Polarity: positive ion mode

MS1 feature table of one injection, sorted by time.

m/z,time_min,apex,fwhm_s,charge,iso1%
732.652,16.10,1.8e1,4,-,-
621.561,16.11,4.5e1,11,-,-
712.597,16.11,2.3e1,6,-,-
103.962,16.11,1.9e1,3,-,-
102.128,16.11,1.5e1,3,-,-
567.299,16.11,1.0e1,6,-,-
639.604,16.12,3.5e1,5,-,-
674.585,16.12,3.5e1,2,-,-
515.317,16.12,1.8e1,5,-,-
393.266,16.12,1.7e1,3,-,-
470.438,16.12,1.6e1,3,-,-
115.965,16.12,9.1e0,4,-,-
591.513,16.13,4.0e1,5,-,-
883.386,16.13,3.0e1,5,-,-
186.976,16.13,2.9e1,7,-,-
626.474,16.13,1.9e1,4,-,-
523.459,16.13,1.7e1,4,-,-
545.438,16.13,1.6e1,7,-,-
588.504,16.13,4.8e1,15,-,-
581.538,16.13,4.5e1,6,-,-
619.549,16.13,4.5e1,4,-,-
569.534,16.13,2.9e1,14,-,-
661.575,16.13,2.5e1,4,-,-
587.485,16.13,2.4e1,4,-,-
541.510,16.13,2.3e1,10,-,-
736.598,16.13,1.0e1,5,-,-
595.547,16.14,4.7e1,12,-,-
498.467,16.14,3.5e1,6,-,-
670.568,16.14,2.6e1,4,-,-
927.170,16.14,2.1e1,4,-,-
170.097,16.14,1.4e1,10,-,-
553.509,16.15,3.6e1,4,-,-
704.646,16.15,2.9e1,5,-,-
673.583,16.15,2.1e1,11,-,-
616.516,16.16,3.9e1,4,-,-
708.659,16.16,3.3e1,4,-,-
686.607,16.16,2.9e1,5,-,-
520.450,16.16,2.7e1,7,-,-
651.615,16.16,2.7e1,5,-,-
610.580,16.17,5.4e1,15,-,-
